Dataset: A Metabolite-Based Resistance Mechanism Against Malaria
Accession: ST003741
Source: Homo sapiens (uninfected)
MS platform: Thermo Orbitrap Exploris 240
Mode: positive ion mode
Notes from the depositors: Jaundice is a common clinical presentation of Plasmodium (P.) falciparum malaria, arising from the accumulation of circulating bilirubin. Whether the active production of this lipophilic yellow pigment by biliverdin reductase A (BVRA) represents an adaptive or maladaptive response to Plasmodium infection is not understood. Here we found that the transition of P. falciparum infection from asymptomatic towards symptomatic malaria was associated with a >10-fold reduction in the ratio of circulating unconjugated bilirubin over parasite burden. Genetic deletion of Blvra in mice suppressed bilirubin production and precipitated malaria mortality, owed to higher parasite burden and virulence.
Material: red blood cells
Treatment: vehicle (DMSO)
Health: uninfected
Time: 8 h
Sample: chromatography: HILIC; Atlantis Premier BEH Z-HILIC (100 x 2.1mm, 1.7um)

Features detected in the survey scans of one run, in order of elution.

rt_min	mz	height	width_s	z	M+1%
15.77	885.7971	1.9e5	9	-	-
15.77	894.5261	1.8e5	6	-	-
15.79	889.7625	6.5e5	7	-	-
15.79	840.5550	6.1e5	35	-	-
15.79	793.9988	4.4e5	5	-	-
15.79	892.1164	4.3e5	13	-	-
15.79	892.4709	3.5e5	11	-	-
15.79	837.2735	3.4e5	7	-	-
15.79	844.0546	3.2e5	11	-	-
15.79	794.6311	3.2e5	21	-	-
15.79	793.4193	2.8e5	9	-	-
15.79	76.0391	2.6e5	417	-	-
15.79	188.1278	2.3e5	44	-	-
15.79	98.9679	2.2e5	19	-	-
15.79	844.7771	2.1e5	8	-	-
15.79	636.1439	2.1e5	20	-	-
15.79	886.9972	2.0e5	5	-	-
15.79	670.0758	2.0e5	16	-	-
15.79	857.0687	1.6e5	7	-	-
15.80	850.1694	6.6e5	9	-	-
15.80	888.2341	6.3e5	8	-	-
15.80	796.2101	6.0e5	6	-	-
15.80	843.2195	5.1e5	4	-	-
15.80	839.2780	4.4e5	6	-	-
15.80	892.9979	4.4e5	8	-	-
15.80	132.1017	3.9e5	363	-	-
15.80	894.2321	3.9e5	13	-	-
15.80	843.9996	3.9e5	11	-	-
15.80	721.4778	3.5e5	7	-	-
15.80	844.1110	3.4e5	11	-	-
15.80	887.2328	3.2e5	26	-	-
15.80	885.5207	3.1e5	19	-	-
15.80	836.4411	3.1e5	6	-	-
15.80	889.1163	2.4e5	8	-	-
15.80	887.1143	2.4e5	7	-	-
15.80	651.1144	2.3e5	10	-	-
15.80	840.0542	2.0e5	18	-	-
15.80	98.9875	1.8e5	19	-	-
15.80	666.0696	1.6e5	8	-	-
15.80	98.9548	1.5e5	8	-	-
15.80	858.3937	1.4e5	10	-	-
15.82	797.5812	6.3e5	6	-	-
15.82	891.2356	6.2e5	12	-	-
15.82	779.4266	6.1e5	10	-	-
15.82	857.4686	6.1e5	11	-	-
15.82	893.4698	5.8e5	5	-	-
15.82	838.1629	5.6e5	8	-	-
15.82	794.7880	5.3e5	12	-	-
15.82	503.3181	4.6e5	6	-	-
15.82	888.2903	4.5e5	11	-	-
15.82	307.0828	4.2e5	7	-	-
15.82	887.4655	4.2e5	11	-	-
15.82	838.0519	4.2e5	9	-	-
15.82	779.7908	3.7e5	14	-	-
15.82	882.4098	3.5e5	12	-	-
15.82	887.5256	3.4e5	17	-	-
15.82	887.8203	3.3e5	13	-	-
15.82	839.8869	3.2e5	7	-	-
15.82	886.7606	3.2e5	7	-	-
15.82	93.4883	3.0e5	72	-	-
15.82	839.8326	2.8e5	20	-	-
15.82	837.4397	2.8e5	9	-	-
15.82	170.1172	2.6e5	47	-	-
15.82	858.2256	2.5e5	6	-	-
15.82	892.8205	2.5e5	4	-	-
15.82	756.3000	2.1e5	7	-	-
15.82	885.7421	1.9e5	14	-	-
15.82	838.4976	1.6e5	12	-	-
15.82	850.7265	1.6e5	6	-	-
15.82	184.0730	1.5e5	6	-	-
15.82	98.9941	1.4e5	5	-	-
15.84	779.6998	6.5e5	8	-	-
15.84	893.2936	6.3e5	12	-	-
15.84	889.6449	5.5e5	13	-	-
15.84	857.2675	5.2e5	13	2	65
15.84	794.8939	4.9e5	7	-	-
15.84	850.5043	4.8e5	10	-	-
15.84	890.3528	4.7e5	8	-	-
15.84	888.9984	4.6e5	8	-	-
15.84	888.8210	3.8e5	5	-	-
15.84	857.1677	3.6e5	10	2	118
15.84	844.8848	3.6e5	15	-	-
15.84	892.9388	3.5e5	28	-	-
15.84	837.1637	3.3e5	10	-	-
15.84	887.9371	3.2e5	18	-	-
15.84	846.9426	3.0e5	32	-	-
15.84	93.4821	2.9e5	70	-	-
15.84	794.1018	2.7e5	5	-	-
15.84	98.9745	2.6e5	12	-	-
15.84	802.3141	2.5e5	24	-	-
15.84	758.4505	2.5e5	13	-	-
15.84	68.2406	2.3e5	6	-	-
15.84	836.2750	2.2e5	11	-	-
15.84	837.3841	2.2e5	31	3	119
15.84	93.4636	2.0e5	78	-	-
15.84	98.9810	2.0e5	24	-	-
15.84	98.9614	1.9e5	35	-	-
15.84	897.5865	1.7e5	9	-	-
15.85	721.3831	6.6e5	17	-	-
15.85	779.5179	5.2e5	6	-	-
15.85	893.4111	5.2e5	13	-	-
15.85	887.3497	5.1e5	7	-	-
15.85	850.2813	4.9e5	6	-	-
15.85	842.0554	4.7e5	12	-	-
15.85	796.3686	4.6e5	16	-	-
15.85	891.7061	4.5e5	9	-	-
15.85	842.7767	4.4e5	20	-	-
15.85	794.9464	4.1e5	14	-	-
15.85	890.2930	4.0e5	15	-	-
15.85	892.8784	3.9e5	9	-	-
15.85	885.5764	3.6e5	8	-	-
15.85	888.4101	3.4e5	6	1	67
15.85	759.1004	3.0e5	11	-	-
15.85	799.7368	2.6e5	14	-	-
15.85	889.3521	2.5e5	6	-	-
15.85	802.3662	2.4e5	18	-	-
15.85	893.7039	2.4e5	17	-	-
15.85	799.8400	2.1e5	26	-	-
15.85	886.1723	2.0e5	12	-	-
15.85	308.0906	1.7e5	4	-	-
15.87	759.6522	4.9e5	8	-	-
15.87	850.4477	4.1e5	8	-	-
15.87	850.3362	3.6e5	18	-	-
15.87	794.4720	3.2e5	18	-	-
15.87	838.5534	3.1e5	16	-	-
15.87	850.2256	2.9e5	17	3	91
15.87	887.6443	2.7e5	17	-	-
15.87	794.5242	2.6e5	13	-	-
15.87	88.5621	2.3e5	70	-	-
15.87	88.5738	2.0e5	68	-	-
15.87	93.5007	1.9e5	65	-	-
15.87	839.9426	1.8e5	13	-	-
15.87	93.4574	1.4e5	45	-	-
15.88	841.8346	6.5e5	5	-	-
15.88	759.5520	6.2e5	15	-	-
15.88	889.9985	5.0e5	12	-	-
15.88	888.1734	4.8e5	15	1	41
15.88	796.1052	4.6e5	20	-	-
15.88	842.1105	4.6e5	31	-	-
15.88	893.9362	4.1e5	19	-	-
15.88	840.1654	3.9e5	30	-	-
15.88	799.6852	3.6e5	14	-	-
15.88	794.0505	3.5e5	6	-	-
15.88	887.5839	3.5e5	8	1	42
15.88	887.2904	3.5e5	11	-	-
15.88	842.8873	3.3e5	27	-	-
15.88	837.4968	2.8e5	11	-	-
15.88	843.1646	2.8e5	19	-	-
15.88	836.6617	2.6e5	6	-	-
15.88	839.7215	2.6e5	21	-	-
15.88	793.8404	2.5e5	10	-	-
15.88	794.9994	2.1e5	30	-	-
15.88	885.8540	1.8e5	5	-	-
15.88	887.0561	1.5e5	13	-	-
15.90	840.2212	4.7e5	22	-	-
15.90	837.9422	4.2e5	5	-	-
15.90	798.5794	3.8e5	11	-	-
15.90	839.4424	3.4e5	9	3	97
15.90	805.5829	3.4e5	14	-	-
15.90	893.7584	3.2e5	7	-	-
15.90	890.1171	2.9e5	18	-	-
15.90	779.3353	2.7e5	66	-	-
15.90	798.5264	2.7e5	27	-	-
15.90	800.3662	2.1e5	23	-	-
15.90	756.3503	2.0e5	6	-	-
15.90	858.1691	2.0e5	7	-	-
15.90	755.1499	1.9e5	18	-	-
15.91	721.1918	6.1e5	9	-	-
15.91	888.1148	4.2e5	34	-	-
15.91	839.5540	2.9e5	30	-	-
15.91	797.6324	2.7e5	25	-	-
15.91	758.0515	2.7e5	6	2	90
15.91	896.2895	2.5e5	20	-	-
15.91	755.0991	2.1e5	25	-	-
15.91	757.8025	1.8e5	8	-	-
15.91	888.6430	1.7e5	11	-	-
15.93	798.2641	5.4e5	8	-	-
15.93	759.2511	5.3e5	15	-	-
15.93	891.9986	4.2e5	20	-	-
15.93	800.1549	4.1e5	27	-	-
15.93	888.3507	3.7e5	10	-	-
15.93	797.7901	3.6e5	11	-	-
15.93	759.1503	3.4e5	18	-	-
15.93	93.4760	3.0e5	76	-	-
15.93	758.6002	2.9e5	20	-	-
15.93	890.1743	2.8e5	8	-	-
15.93	93.4945	2.2e5	75	-	-
15.93	837.1075	2.2e5	10	-	-
15.93	802.2609	2.0e5	6	-	-
15.93	845.8852	2.0e5	4	-	-
15.93	758.3514	1.7e5	10	-	-
15.93	894.5834	1.7e5	7	-	-
15.93	93.5069	1.2e5	20	-	-
15.94	893.0571	5.7e5	27	-	-
15.94	799.0517	5.2e5	16	-	-
15.94	894.2896	3.9e5	31	-	-
15.94	798.6837	2.8e5	9	-	-
15.94	93.4698	2.7e5	77	-	-
15.94	756.9502	2.6e5	17	-	-
15.94	795.5780	2.2e5	17	-	-
15.94	798.8932	1.7e5	6	-	-
15.94	721.6210	1.7e5	13	-	-
15.94	793.0512	1.5e5	13	-	-
15.94	144.9565	1.4e5	40	-	-
15.96	844.4410	6.6e5	12	-	-
15.96	838.9429	5.7e5	11	-	-
15.96	798.9993	3.8e5	7	-	-
15.96	796.5265	3.7e5	43	-	-
15.96	798.6302	2.9e5	6	-	-
15.96	837.9965	2.7e5	8	-	-
15.96	837.5545	2.4e5	7	-	-
15.96	847.0530	1.7e5	8	-	-
15.96	779.8817	1.7e5	7	-	-
15.96	843.0000	1.4e5	6	-	-
15.97	838.7204	3.9e5	13	-	-
15.97	843.2755	3.7e5	39	-	-
15.97	793.2077	3.5e5	17	-	-
15.97	846.7746	3.2e5	18	-	-
15.97	714.6418	2.2e5	7	-	-
15.97	813.1091	2.1e5	10	-	-
15.97	888.4693	2.0e5	7	-	-
15.97	813.2682	1.6e5	8	-	-
15.97	803.7355	1.5e5	5	-	-
15.99	891.3533	4.5e5	4	-	-
15.99	758.4501	2.9e5	8	-	-
15.99	839.3329	2.8e5	23	-	-
15.99	760.1482	2.6e5	19	-	-
15.99	892.4108	2.5e5	7	-	-
15.99	688.6385	2.2e5	8	-	-
15.99	795.0516	2.1e5	28	-	-
15.99	801.4723	2.1e5	8	-	-
15.99	794.2616	1.8e5	12	-	-
16.01	721.1443	5.4e5	9	-	-
16.01	794.1556	2.7e5	4	-	-
16.01	758.2505	2.4e5	10	-	-
16.01	759.7516	1.9e5	12	-	-
16.01	896.8198	1.7e5	9	-	-
16.01	892.5857	1.5e5	8	-	-
16.02	757.6019	5.2e5	22	-	-
16.02	844.3287	4.2e5	5	-	-
16.02	837.1644	2.9e5	11	-	-
16.02	796.6848	2.6e5	16	-	-
16.02	805.8455	2.3e5	9	-	-
16.02	888.5289	2.1e5	33	-	-
16.02	893.6456	1.7e5	7	-	-
16.02	844.9990	1.6e5	8	-	-
16.04	759.3014	5.5e5	23	-	-
16.04	894.0540	3.2e5	30	-	-
16.04	837.2754	2.5e5	20	-	-
16.04	882.5770	1.9e5	18	-	-
16.04	843.2192	1.8e5	11	-	-
16.04	850.0558	1.1e5	7	-	-
16.05	889.8809	5.7e5	32	-	-
16.05	896.5833	3.1e5	10	-	-
16.05	756.2999	2.8e5	6	-	-
16.05	895.2304	2.1e5	6	-	-
16.05	723.1431	1.9e5	6	-	-
16.05	845.4413	1.5e5	16	-	-
16.05	793.3151	1.5e5	7	-	-
16.07	841.9993	5.1e5	5	-	-
16.07	892.1148	4.9e5	7	-	-
16.07	887.4094	4.3e5	13	-	-
16.08	796.1576	5.5e5	24	-	-
16.08	779.6088	4.7e5	50	-	-
16.08	838.6645	4.1e5	9	-	-
16.08	779.8820	2.9e5	11	-	-
16.08	888.8803	2.4e5	19	-	-
16.08	858.2263	2.4e5	26	-	-
16.08	88.5562	1.8e5	73	-	-
16.08	755.1990	1.8e5	4	-	-
16.08	845.6066	1.6e5	13	-	-
16.08	845.8299	1.5e5	9	-	-
16.08	88.5855	1.4e5	56	-	-
16.10	796.4730	3.8e5	7	-	-
16.10	794.1035	3.6e5	11	-	-
16.10	846.8308	3.5e5	13	-	-
16.10	795.4730	2.9e5	27	-	-
16.10	800.3131	2.7e5	12	1	54
16.10	838.4972	2.4e5	6	-	-
16.10	798.8407	2.4e5	19	-	-
16.10	896.7021	2.3e5	21	-	-
16.10	836.1780	2.3e5	5	-	-
16.10	839.2789	2.2e5	15	-	-
16.10	754.9982	2.1e5	20	-	-
16.10	758.0506	2.0e5	7	-	-
16.10	815.7929	2.0e5	6	-	-
16.10	837.2196	1.8e5	7	-	-
16.10	892.5281	1.4e5	6	-	-
16.11	796.0525	4.6e5	11	-	-
16.11	721.0484	2.4e5	15	-	-
16.11	894.4081	2.4e5	13	-	-
16.11	836.9412	2.2e5	10	-	-
16.11	378.0572	2.2e5	7	-	-
16.11	758.7513	2.1e5	14	-	-
16.13	800.2604	3.1e5	29	-	-
16.13	795.3682	2.6e5	31	-	-
16.13	838.3855	2.5e5	14	-	-
16.13	798.8930	2.2e5	8	-	-
16.13	794.3141	1.7e5	6	-	-
16.13	845.9967	1.3e5	12	-	-
16.14	845.7722	3.3e5	10	-	-
16.14	893.9954	3.2e5	22	-	-
16.14	894.1723	3.2e5	45	-	-
16.14	837.8860	2.6e5	9	3	120
16.14	802.4204	2.5e5	19	-	-
16.14	836.9973	2.2e5	22	-	-
16.14	836.3879	1.6e5	6	-	-
16.16	840.6107	6.6e5	7	-	-
16.16	796.4205	5.7e5	12	-	-
16.16	800.1016	4.8e5	9	-	-
16.16	723.1921	3.8e5	23	-	-
16.16	850.6139	2.6e5	18	-	-
16.16	838.3317	2.5e5	52	-	-
16.16	848.0523	1.3e5	8	-	-
16.17	889.9402	5.4e5	7	-	-
16.17	797.5279	5.2e5	11	-	-
16.17	842.9442	5.2e5	5	-	-
16.17	723.3355	5.1e5	10	-	-
16.17	844.2183	4.4e5	6	3	132
16.17	839.6649	3.9e5	18	-	-
16.17	799.8906	3.3e5	4	-	-
16.17	843.1639	2.7e5	19	-	-
16.17	890.1154	2.7e5	13	-	-
16.17	888.9966	2.5e5	13	-	-
16.17	765.4039	2.1e5	8	-	-
16.17	858.2819	2.0e5	16	-	-
16.17	805.8983	2.0e5	7	-	-
16.17	889.1746	1.8e5	6	-	-
16.17	88.5504	1.7e5	69	-	-
16.17	98.9679	1.5e5	14	-	-
16.17	98.9810	1.3e5	6	-	-
16.19	844.3845	5.7e5	9	-	-
16.19	799.9969	4.9e5	15	-	-
16.19	796.6322	2.7e5	17	-	-
16.19	888.9387	2.5e5	15	-	-
16.19	893.5874	2.5e5	41	-	-
16.19	760.2482	2.4e5	6	-	-
16.19	758.2008	2.4e5	11	-	-
16.19	857.7687	2.1e5	16	-	-
16.19	802.3651	2.1e5	11	-	-
16.19	893.7592	2.0e5	13	-	-
16.19	892.4681	1.8e5	17	-	-
16.19	758.3004	1.7e5	18	-	-
16.19	722.3817	1.4e5	7	-	-
16.21	844.7738	4.3e5	4	-	-
16.21	721.5735	3.7e5	13	-	-
16.21	723.2877	3.3e5	11	-	-
16.21	896.5248	3.3e5	57	-	-
16.21	813.1096	2.7e5	7	-	-
16.21	794.2092	2.7e5	9	-	-
16.21	842.9999	2.3e5	14	3	187
16.21	846.5510	2.0e5	15	-	-
16.21	846.6072	1.7e5	9	-	-
16.21	890.2345	1.7e5	19	-	-
16.21	813.0050	1.6e5	6	-	-
16.21	795.1057	1.4e5	8	-	-
16.21	151.0962	1.1e5	18	-	-
16.22	850.3917	3.7e5	18	-	-
16.22	802.3128	3.7e5	7	-	-
16.22	838.5536	2.6e5	9	-	-
16.22	802.2609	2.5e5	19	-	-
16.22	889.4120	1.8e5	9	-	-
16.24	843.4432	6.0e5	17	-	-
16.24	840.2766	5.7e5	9	-	-
16.24	759.2006	5.6e5	10	-	-
16.24	893.2926	4.7e5	8	-	-
16.24	799.0519	4.7e5	14	-	-
16.24	796.4738	4.6e5	6	-	-
16.24	844.6625	4.2e5	29	-	-
16.24	846.7187	3.0e5	42	3	87
16.24	796.6845	2.9e5	8	-	-
16.24	795.4208	2.9e5	14	-	-
16.24	758.0002	2.9e5	23	-	-
16.24	887.1752	2.8e5	6	-	-
16.24	894.4675	2.6e5	16	1	65
16.24	800.4707	2.5e5	13	-	-
16.24	846.6630	2.4e5	25	-	-
16.24	885.6320	2.3e5	17	-	-
16.24	839.3871	2.2e5	39	2	102
16.24	795.6310	2.1e5	5	-	-
16.24	837.4416	2.0e5	23	-	-
16.24	721.0017	1.8e5	7	-	-
16.24	805.8440	1.8e5	7	-	-
16.24	88.5796	1.6e5	65	-	-
16.24	858.3940	1.3e5	6	-	-
16.24	846.4413	1.3e5	13	-	-
16.25	756.4498	4.4e5	10	-	-
16.25	797.9480	4.4e5	12	-	-
16.25	799.6332	4.2e5	13	-	-
16.25	841.8890	3.9e5	26	-	-
16.25	838.1080	3.8e5	19	2	84
16.25	844.6074	3.6e5	16	-	-
16.25	793.5772	2.2e5	9	-	-
16.25	858.1703	2.2e5	15	-	-
16.25	882.6317	2.0e5	6	-	-
16.25	892.5873	2.0e5	8	-	-
16.25	813.2139	1.9e5	9	-	-
16.25	795.6830	1.8e5	10	-	-
16.25	888.7028	1.4e5	17	-	-
16.25	886.6467	1.3e5	9	-	-
